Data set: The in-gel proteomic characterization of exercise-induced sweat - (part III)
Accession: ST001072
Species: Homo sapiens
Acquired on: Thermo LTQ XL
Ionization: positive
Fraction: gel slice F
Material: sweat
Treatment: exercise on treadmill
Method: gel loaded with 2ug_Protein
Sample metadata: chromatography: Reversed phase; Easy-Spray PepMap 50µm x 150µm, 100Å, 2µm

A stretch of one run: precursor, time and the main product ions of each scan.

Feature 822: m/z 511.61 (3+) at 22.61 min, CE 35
383.66 132
430.28 223
443.94 112
452.78 107
461.52 118
473.70 140
479.51 609
499.94 217
501.39 201
552.36 192
577.06 176
612.39 106
626.77 103
629.40 226
669.98 257
693.90 133
709.72 95
718.70 999

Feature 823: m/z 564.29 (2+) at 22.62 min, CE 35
257.99 148
288.18 99
329.12 86
357.07 233
435.82 78
468.27 75
485.26 140
514.40 971
515.41 72
555.43 128
596.34 72
614.33 329
643.42 715
644.41 92
771.45 999
772.65 121
870.53 244
953.51 95

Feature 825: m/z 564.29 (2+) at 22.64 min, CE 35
258.06 151
288.19 92
329.17 93
357.18 218
468.25 75
485.16 176
514.30 983
515.36 75
554.92 65
555.58 105
596.25 69
614.37 319
643.45 756
644.54 93
771.45 999
772.47 152
870.51 232
953.54 95

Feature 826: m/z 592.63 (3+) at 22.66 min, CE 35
226.00 97
430.24 72
477.76 102
490.03 48
511.76 694
527.42 126
577.07 423
581.00 168
583.06 65
626.38 57
629.35 92
664.95 79
669.90 59
705.32 42
718.62 245
766.98 999
767.58 415
806.41 51

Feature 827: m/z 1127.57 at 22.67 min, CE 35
454.33 51
479.32 43
497.32 178
514.34 710
870.56 999
953.59 44
999.68 65
1092.69 58
1109.06 42
1109.80 257
1110.69 265

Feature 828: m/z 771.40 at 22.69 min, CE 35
288.22 182
497.41 47
514.36 471
753.51 999
754.48 956

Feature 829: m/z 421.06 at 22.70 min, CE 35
209.99 999
403.23 138
404.02 300

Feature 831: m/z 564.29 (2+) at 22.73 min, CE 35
258.04 130
288.16 101
329.22 102
357.16 231
468.27 85
485.19 160
514.33 952
555.55 122
596.32 72
614.32 352
643.41 780
644.50 86
754.51 74
771.46 999
772.51 135
840.45 72
870.54 248
953.47 83

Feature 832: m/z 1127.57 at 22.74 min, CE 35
454.21 41
497.37 180
514.35 736
614.31 52
870.63 999
953.52 60
999.65 58
1085.59 45
1092.59 61
1109.06 47
1109.71 206
1110.64 304

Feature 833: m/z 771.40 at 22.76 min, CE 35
288.24 178
497.37 46
514.36 458
753.48 999
754.47 935

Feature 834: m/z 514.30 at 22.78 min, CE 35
175.14 63
271.28 48
288.20 999
478.31 60
496.43 58
497.38 122

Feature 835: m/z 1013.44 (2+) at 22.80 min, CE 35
426.22 184
620.37 264
767.47 276
892.00 309
896.44 629
981.44 167
984.51 168
987.30 167
995.81 692
1130.52 150
1137.60 392
1259.45 161
1266.78 148
1380.72 276
1406.54 166
1495.67 209
1582.63 999
1735.66 175

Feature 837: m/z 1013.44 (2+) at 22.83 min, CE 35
426.23 171
620.44 281
767.40 312
882.95 154
891.98 278
896.43 650
943.53 133
984.48 225
995.83 658
1130.50 158
1137.61 392
1259.49 136
1266.69 157
1380.64 281
1406.51 138
1495.60 193
1582.69 999
1735.67 174

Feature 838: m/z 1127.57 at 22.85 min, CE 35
454.33 42
479.31 40
497.34 176
514.32 673
643.33 41
754.47 41
870.57 999
953.61 61
999.55 81
1085.63 55
1092.63 66
1109.74 226
1110.73 282

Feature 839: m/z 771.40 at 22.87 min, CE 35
288.21 185
497.40 52
514.38 467
753.50 999
754.47 999

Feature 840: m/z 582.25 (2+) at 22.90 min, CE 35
283.11 273
311.05 172
389.35 55
418.36 318
427.18 48
500.71 58
518.22 66
550.22 43
564.37 150
565.05 115
573.27 537
573.93 65
619.37 129
766.39 70
789.59 45
835.41 123
853.43 999
854.48 113

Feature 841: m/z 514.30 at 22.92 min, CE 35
175.11 64
271.24 61
288.23 999
478.29 54
496.35 85
497.35 122

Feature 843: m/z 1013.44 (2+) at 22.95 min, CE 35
620.36 302
767.38 302
841.49 157
883.16 210
891.91 282
896.49 631
972.65 155
984.43 220
987.08 189
995.56 289
996.27 486
1130.49 192
1137.57 444
1266.57 169
1380.62 279
1495.69 187
1582.68 999
1735.75 161

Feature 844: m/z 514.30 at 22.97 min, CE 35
175.05 65
271.20 55
288.20 999
478.24 56
496.33 83
497.30 128

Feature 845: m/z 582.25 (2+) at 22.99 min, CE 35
283.13 260
311.03 160
389.35 57
418.28 351
427.23 55
491.86 47
500.75 45
518.29 72
550.34 40
564.31 173
565.03 116
573.47 618
619.31 122
766.45 72
789.51 46
835.39 119
853.47 999
854.50 135

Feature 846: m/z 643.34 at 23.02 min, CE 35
288.17 277
514.33 999
625.37 826
626.36 52

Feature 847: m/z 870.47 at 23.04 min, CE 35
288.27 207
340.07 78
431.32 79
454.19 87
497.36 137
514.37 629
639.48 140
640.42 142
657.38 999
658.40 252
835.49 81
836.52 44
851.54 99
852.55 212
853.57 159

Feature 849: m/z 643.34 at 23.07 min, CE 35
288.22 312
514.41 999
625.44 837
626.44 58

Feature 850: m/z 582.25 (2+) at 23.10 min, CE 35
283.08 283
310.99 161
389.29 58
418.36 327
427.18 72
500.98 52
518.37 76
550.41 53
563.45 53
564.32 183
565.07 145
573.26 590
573.96 82
619.38 123
766.33 73
835.47 115
853.38 999
854.49 151

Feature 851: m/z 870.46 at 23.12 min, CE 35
288.28 96
431.26 79
454.31 71
497.40 81
514.37 305
529.33 57
622.40 42
639.33 138
640.39 180
641.37 48
657.41 999
658.48 268
851.53 89
852.55 180
853.54 91

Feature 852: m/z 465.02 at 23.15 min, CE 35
255.99 56
445.09 890
446.42 214
447.13 999
448.07 227
456.06 76

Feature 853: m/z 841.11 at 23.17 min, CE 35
629.84 205
630.89 184
727.06 208
748.54 205
776.49 173
777.50 187
797.57 154
804.53 199
805.30 238
806.28 230
811.53 311
813.14 253
820.41 155
822.53 903
823.55 999
824.52 224
829.49 155
831.26 156

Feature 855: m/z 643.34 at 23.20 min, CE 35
288.20 273
514.39 999
625.39 826
626.36 50

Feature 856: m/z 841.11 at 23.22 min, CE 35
609.94 172
629.10 330
630.09 161
631.09 180
725.84 268
726.94 221
742.69 185
776.42 170
794.79 298
797.46 159
801.30 203
805.84 252
807.24 164
813.18 157
814.69 182
818.83 185
822.39 999
823.35 884

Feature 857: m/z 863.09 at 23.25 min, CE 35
441.11 111
570.48 99
689.18 88
716.75 88
734.48 94
747.72 91
765.49 172
772.48 103
798.44 117
799.69 126
821.65 89
827.49 106
834.58 194
840.38 92
844.32 580
845.34 999
846.23 367
848.59 163

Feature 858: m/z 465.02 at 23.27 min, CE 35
256.01 50
445.03 829
446.92 999
448.01 208
455.57 44

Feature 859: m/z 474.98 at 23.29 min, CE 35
263.90 61
265.94 261
295.87 246
296.91 46
297.94 125
429.81 116
439.09 92
456.26 69
457.30 635
458.06 999

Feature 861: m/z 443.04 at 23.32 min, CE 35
156.03 50
200.02 345
231.96 85
264.99 284
265.97 999
323.02 143
334.10 42
336.14 139
425.22 132
426.08 464

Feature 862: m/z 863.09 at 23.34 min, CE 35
587.33 134
653.39 120
680.53 107
748.91 145
761.15 103
770.20 105
798.99 124
799.68 116
818.29 196
827.08 248
828.24 104
842.88 217
844.56 999
845.53 760
846.42 150
847.35 115
848.99 131
853.81 161

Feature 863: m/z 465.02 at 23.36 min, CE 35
256.07 53
445.04 898
446.94 999
448.04 249
455.24 47
456.23 49

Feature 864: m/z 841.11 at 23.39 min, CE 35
513.35 194
614.26 232
668.68 112
694.32 121
726.10 371
727.28 120
767.62 120
770.36 311
771.08 217
794.70 198
805.22 219
806.33 157
808.40 150
810.66 210
822.48 992
823.51 999
824.48 436
829.40 118

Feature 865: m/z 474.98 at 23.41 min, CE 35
263.99 47
265.92 204
295.90 200
297.92 106
429.94 69
439.09 62
456.41 72
457.25 369
458.00 999

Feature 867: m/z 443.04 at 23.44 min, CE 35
156.00 49
200.03 353
232.00 94
234.07 42
264.98 292
266.03 999
323.02 154
336.04 118
425.30 144
426.09 496

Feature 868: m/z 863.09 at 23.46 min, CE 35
731.13 142
733.44 153
748.80 187
755.45 190
761.83 165
799.62 156
802.22 228
803.37 172
818.96 230
827.29 358
828.26 145
834.92 151
838.65 192
843.58 262
844.42 765
845.35 999
846.31 613
853.53 192

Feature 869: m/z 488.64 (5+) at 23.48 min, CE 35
249.16 125
401.05 171
404.27 99
468.03 207
469.04 236
470.11 188
470.99 357
471.99 265
478.54 93
517.26 79
533.38 132
537.43 457
541.34 134
541.94 999
565.73 170
570.20 342
636.68 73
643.21 108

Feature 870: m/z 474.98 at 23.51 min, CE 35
265.93 218
295.91 179
297.93 103
429.93 88
439.00 66
456.38 79
457.33 448
458.06 999

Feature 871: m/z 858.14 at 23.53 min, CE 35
631.24 120
694.63 98
742.54 116
743.57 259
793.63 156
797.37 95
800.28 153
812.69 94
813.50 96
822.22 109
827.25 96
838.00 108
839.41 880
840.37 776
841.48 999
845.64 238
846.43 98
848.83 98

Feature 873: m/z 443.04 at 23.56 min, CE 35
156.05 61
199.99 374
231.94 100
265.06 346
265.99 999
323.07 163
336.07 117
425.32 132
426.10 462

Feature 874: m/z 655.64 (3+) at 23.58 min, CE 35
487.78 119
574.22 95
580.16 214
581.02 999
603.45 122
628.58 576
638.36 145
644.12 405
672.93 166
703.03 230
718.42 100
787.32 478
788.37 103
805.11 567
837.34 101
846.56 111
869.49 349
870.14 112

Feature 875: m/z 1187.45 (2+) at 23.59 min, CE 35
528.02 40
680.97 47
690.26 45
782.39 101
863.35 60
944.25 149
945.06 70
1014.27 76
1025.42 283
1026.12 84
1105.96 62
1106.57 538
1157.50 47
1169.61 79
1324.68 78
1360.62 999
1361.71 184
1522.65 87

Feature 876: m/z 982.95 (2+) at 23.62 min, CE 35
603.38 122
787.36 67
788.27 60
805.11 135
846.49 53
910.18 52
942.40 999
950.99 102
965.27 319
966.08 61
1160.63 252
1344.84 69
1345.65 92

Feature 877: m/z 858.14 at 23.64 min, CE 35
631.19 102
684.14 77
729.44 98
742.45 90
743.43 87
759.74 181
793.48 103
812.28 102
813.68 110
822.41 127
823.21 124
827.09 153
828.50 171
830.54 793
838.01 115
839.48 772
840.49 999
841.49 602

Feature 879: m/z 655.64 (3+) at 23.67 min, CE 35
488.00 123
580.22 167
581.08 999
603.45 125
628.66 546
638.52 149
644.24 378
673.24 166
703.11 225
787.38 423
788.36 127
804.95 318
805.66 256
846.49 129
869.44 240
870.09 193
973.43 80
974.40 100

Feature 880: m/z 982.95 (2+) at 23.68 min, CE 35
603.42 170
787.34 78
788.29 76
805.16 183
846.49 56
869.60 59
910.59 44
933.62 58
942.43 999
943.11 412
951.25 175
964.94 127
965.74 399
1160.64 272
1161.69 98
1344.72 68
1345.70 126
1346.70 50

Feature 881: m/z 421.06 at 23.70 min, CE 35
209.99 999
403.21 111
404.02 310

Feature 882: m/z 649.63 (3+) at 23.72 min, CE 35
572.51 122
580.86 806
581.52 465
603.43 174
622.82 94
628.67 999
638.45 104
673.26 147
718.46 129
723.41 158
787.34 679
788.35 243
829.58 119
846.45 212
869.40 147
870.15 110
973.49 168
974.49 112

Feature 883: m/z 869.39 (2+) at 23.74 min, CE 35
560.15 77
580.85 90
603.39 207
657.42 272
718.46 67
773.14 54
804.95 88
819.93 60
828.71 999
837.63 649
846.53 101
850.57 79
851.48 263
852.23 151
974.55 74
1117.40 120
1135.50 84
1160.68 244

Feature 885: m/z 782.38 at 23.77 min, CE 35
298.11 233
333.19 999
334.13 176
414.22 227
432.18 461
444.11 273
450.15 327
480.35 612
489.28 229
501.20 164
573.37 166
591.34 475
600.32 516
608.32 724
618.30 797
636.31 942
747.33 152
764.40 710

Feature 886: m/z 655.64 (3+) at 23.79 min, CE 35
487.94 145
580.32 223
581.11 999
603.42 119
628.68 566
638.50 187
644.25 401
672.82 122
702.96 156
718.51 85
787.35 414
788.33 135
805.19 505
846.43 121
860.80 99
869.72 450
901.24 90
974.46 91

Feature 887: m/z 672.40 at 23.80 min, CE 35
212.21 45
254.63 65
255.31 314
270.06 76
272.08 130
368.33 46
383.14 43
385.29 49
472.30 66
593.50 59
610.39 50
628.44 999
637.44 71
642.51 65
654.48 308
655.45 164

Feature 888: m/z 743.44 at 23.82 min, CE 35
254.18 41
255.14 228
272.14 133
320.15 173
337.14 124
385.36 60
436.14 178
454.26 112
472.23 81
571.48 56
664.47 54
681.44 55
699.53 508
707.49 56
708.47 49
713.45 96
725.52 999
726.51 145

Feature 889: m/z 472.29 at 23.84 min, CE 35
140.05 73
158.09 95
175.09 201
212.13 146
254.38 147
255.15 999
272.21 435
280.15 62
436.32 40
442.33 185
454.35 178
455.34 72

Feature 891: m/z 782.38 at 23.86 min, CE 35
298.12 208
333.19 999
334.14 176
414.19 218
432.28 440
444.17 265
450.23 272
480.29 589
489.20 214
501.23 144
573.21 166
591.35 427
600.30 493
608.34 751
618.28 834
636.36 955
747.43 155
764.38 642

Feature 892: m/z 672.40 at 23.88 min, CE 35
212.15 47
255.16 381
270.05 76
272.13 130
368.29 48
385.39 53
472.46 63
593.42 58
610.44 42
628.45 999
637.46 66
642.54 74
654.46 321
655.48 162

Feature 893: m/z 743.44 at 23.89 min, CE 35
255.13 231
272.12 138
320.08 170
337.08 150
355.11 46
368.22 46
385.28 50
436.17 161
454.23 121
472.38 82
571.46 54
664.51 61
681.47 62
699.49 515
707.49 48
713.69 79
725.48 999
726.48 135
